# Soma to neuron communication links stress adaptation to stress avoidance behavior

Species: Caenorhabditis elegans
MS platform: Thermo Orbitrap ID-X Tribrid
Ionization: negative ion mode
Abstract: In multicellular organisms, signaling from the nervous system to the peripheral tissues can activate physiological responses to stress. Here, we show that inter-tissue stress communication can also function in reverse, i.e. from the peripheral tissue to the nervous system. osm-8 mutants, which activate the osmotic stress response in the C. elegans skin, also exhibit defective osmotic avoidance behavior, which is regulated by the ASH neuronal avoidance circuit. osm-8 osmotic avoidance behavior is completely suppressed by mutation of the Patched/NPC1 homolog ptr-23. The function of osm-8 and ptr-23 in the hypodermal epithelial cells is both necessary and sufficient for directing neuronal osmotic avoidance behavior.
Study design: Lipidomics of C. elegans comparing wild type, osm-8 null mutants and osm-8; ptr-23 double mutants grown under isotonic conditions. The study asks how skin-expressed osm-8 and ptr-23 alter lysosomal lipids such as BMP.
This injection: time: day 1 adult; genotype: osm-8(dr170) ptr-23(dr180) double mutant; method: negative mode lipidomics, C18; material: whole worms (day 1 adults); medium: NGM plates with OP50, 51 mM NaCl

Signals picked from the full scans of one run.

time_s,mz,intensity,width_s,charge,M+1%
452,918.547,2.5e5,9,1,46
452,720.460,2.0e5,8,-,-
452,315.218,6.3e4,116,-,-
452,390.185,6.2e4,169,-,-
452,839.517,4.9e4,8,-,-
452,551.271,4.1e4,78,-,-
453,455.374,1.1e5,11,-,-
453,559.348,4.7e4,50,-,-
453,281.176,4.4e4,58,-,-
455,447.187,6.2e4,328,-,-
455,459.187,4.6e4,43,-,-
455,446.247,4.3e4,32,-,-
456,806.497,8.5e4,6,-,-
456,587.307,5.6e4,67,-,-
456,321.192,4.6e4,97,-,-
456,297.097,3.9e4,58,-,-
456,575.270,3.9e4,38,-,-
458,969.565,1.8e5,12,-,-
458,839.553,1.1e5,14,-,-
458,645.295,8.8e4,8,-,-
458,513.270,5.6e4,146,-,-
458,332.179,3.9e4,14,-,-
459,477.234,1.9e5,682,-,-
459,343.212,1.4e5,629,-,-
459,872.544,1.0e5,12,1,75
459,283.228,9.4e4,20,-,-
459,395.316,6.4e4,50,-,-
459,529.302,5.5e4,102,-,-
459,910.581,5.4e4,8,-,-
459,311.113,5.3e4,101,-,-
459,402.221,4.8e4,136,-,-
459,603.339,4.6e4,24,-,-
459,373.259,4.4e4,50,-,-
459,461.312,4.3e4,32,-,-
459,477.307,4.3e4,8,-,-
459,344.179,4.3e4,14,-,-
459,469.244,4.2e4,56,-,-
459,382.340,4.1e4,14,-,-
461,357.192,2.7e5,813,-,-
461,889.534,7.0e4,12,1,55
461,347.207,6.7e4,407,-,-
461,573.328,5.8e4,50,-,-
461,756.518,5.0e4,9,-,-
461,281.103,4.2e4,59,-,-
462,968.562,3.1e5,14,-,-
462,401.181,1.5e5,768,-,-
462,763.455,8.7e4,6,-,-
462,297.171,7.7e4,104,-,-
462,970.568,7.3e4,11,-,-
462,376.169,5.3e4,129,-,-
462,435.187,4.1e4,21,-,-
464,764.486,8.7e4,8,-,-
464,478.237,4.1e4,40,-,-
464,497.384,4.1e4,44,-,-
465,780.518,1.1e5,9,-,-
465,758.534,8.1e4,6,-,-
465,453.234,4.4e4,11,-,-
467,790.502,1.5e5,8,1,57
469,711.447,2.1e5,9,1,45
469,671.525,1.1e5,6,1,49
470,748.513,8.1e4,12,-,-
470,707.465,7.3e4,30,-,-
472,337.236,5.3e4,149,-,-
472,603.302,4.7e4,152,-,-
472,549.255,3.9e4,14,-,-
473,762.507,5.8e4,8,-,-
473,334.159,5.4e4,248,-,-
473,1026.565,5.2e4,14,-,-
473,270.252,4.9e4,79,-,-
473,389.145,4.7e4,44,-,-
473,353.342,4.5e4,41,-,-
475,850.559,2.6e5,9,1,59
475,733.481,1.6e5,9,-,-
475,838.515,4.7e4,15,-,-
475,589.286,4.4e4,128,-,-
475,467.338,4.1e4,24,-,-
475,477.307,3.9e4,30,-,-
476,737.463,1.5e5,6,1,43
476,865.534,8.1e4,18,1,59
476,261.171,5.4e4,139,-,-
476,503.213,4.1e4,70,-,-
476,284.122,4.0e4,87,-,-
476,439.306,3.9e4,43,-,-
478,944.562,3.2e5,20,1,57
478,327.218,1.1e5,568,-,-
478,869.517,1.1e5,6,-,-
478,467.374,5.6e4,469,-,-
478,371.134,4.5e4,34,-,-
479,848.543,1.4e5,14,1,64
479,489.234,1.3e5,641,-,-
479,499.291,6.1e4,169,-,-
481,413.218,1.1e5,554,-,-
481,507.478,9.1e4,21,-,-
481,875.562,5.7e4,14,-,-
481,353.306,5.4e4,85,-,-
481,420.232,5.3e4,171,-,-
481,476.258,4.7e4,18,-,-
481,411.275,4.4e4,27,-,-
482,696.460,8.2e4,20,-,-
482,387.275,6.8e4,536,-,-
482,443.301,5.8e4,143,-,-
482,563.307,5.0e4,146,-,-
482,273.978,4.8e4,55,-,-
482,499.327,4.7e4,66,-,-
482,485.312,4.7e4,34,-,-
482,439.342,4.7e4,11,-,-
482,405.249,4.4e4,30,-,-
482,389.254,4.3e4,29,-,-
482,557.333,4.1e4,12,-,-
484,529.265,6.6e4,79,-,-
484,591.339,5.8e4,378,-,-
484,557.296,5.5e4,47,-,-
484,409.296,5.3e4,98,-,-
484,339.217,4.8e4,18,-,-
484,543.353,4.3e4,20,-,-
484,587.343,4.2e4,32,-,-
485,415.233,2.0e5,650,-,-
485,810.528,1.0e5,9,-,-
485,353.160,6.4e4,367,-,-
485,325.275,6.3e4,151,-,-
485,395.353,4.8e4,6,-,-
485,453.358,4.6e4,17,-,-
487,439.379,2.5e5,9,1,39
487,906.547,2.1e5,11,1,62
487,387.202,2.1e5,937,-,-
487,455.265,7.6e4,20,-,-
487,485.275,5.3e4,321,-,-
487,827.519,5.1e4,6,-,-
487,559.276,5.0e4,145,-,-
487,404.200,4.8e4,222,-,-
487,551.307,4.3e4,59,-,-
487,485.348,3.9e4,17,-,-
488,421.244,6.7e4,81,-,-
488,411.202,5.3e4,175,-,-
488,395.192,5.3e4,37,-,-
488,798.528,4.2e4,12,-,-
488,511.364,4.1e4,11,-,-
490,784.491,3.4e5,8,1,49
490,734.475,1.7e5,8,-,-
490,763.560,1.1e5,8,-,-
490,299.259,7.1e4,111,-,-
490,695.465,5.6e4,6,-,-
490,509.260,4.1e4,23,-,-
490,448.227,3.9e4,66,-,-
491,393.298,1.9e5,8,-,-
491,894.547,6.3e4,6,-,-
494,777.470,2.5e5,8,1,51
494,369.228,4.8e4,107,-,-
496,780.517,5.1e4,6,-,-
496,577.323,4.1e4,32,-,-
497,821.589,2.8e5,8,1,59
497,439.415,2.6e5,9,1,31
497,920.562,1.6e5,12,1,54
497,722.476,1.3e5,9,1,34
499,882.546,6.7e4,9,-,-
499,758.497,5.9e4,6,-,-
499,710.476,4.3e4,11,-,-
501,759.598,1.2e5,8,-,-
501,659.525,7.9e4,6,-,-
502,788.523,2.3e5,8,1,46
502,778.502,1.4e5,8,-,-
502,759.497,8.8e4,9,-,-
502,272.122,6.3e4,297,-,-
504,695.465,8.2e4,8,-,-
504,367.176,4.9e4,78,-,-
505,750.507,1.4e5,9,1,47
505,876.575,1.1e5,9,1,65
505,559.349,5.3e4,11,-,-
507,970.577,3.2e5,14,1,49
507,577.233,2.7e5,9,1,35
507,707.465,1.9e5,8,1,40
507,637.254,1.7e5,9,1,44
507,331.212,5.7e4,97,-,-
507,411.238,5.4e4,35,-,-
507,483.332,4.5e4,49,-,-
507,476.258,4.4e4,20,-,-
507,305.249,4.0e4,20,-,-
508,684.460,2.1e5,8,1,41
508,561.328,6.1e4,425,-,-
508,888.517,5.6e4,9,-,-
508,478.237,4.7e4,46,-,-
508,469.317,4.1e4,20,-,-
510,874.559,1.0e5,12,1,58
510,367.285,8.6e4,23,-,-
510,573.328,5.2e4,94,-,-
510,543.317,4.7e4,35,-,-
510,415.306,4.7e4,119,-,-
511,313.078,1.8e5,11,-,-
511,403.233,1.4e5,433,-,-
511,297.047,6.1e4,8,-,-
511,529.301,5.7e4,102,-,-
511,337.311,5.2e4,12,-,-
511,513.343,4.1e4,24,-,-
513,758.533,1.3e5,11,1,48
513,469.389,1.1e5,11,-,-
513,891.550,5.4e4,14,-,-
514,883.531,1.5e5,9,1,63
514,396.218,8.5e4,8,-,-
514,770.497,7.3e4,6,-,-
514,314.010,6.3e4,84,-,-
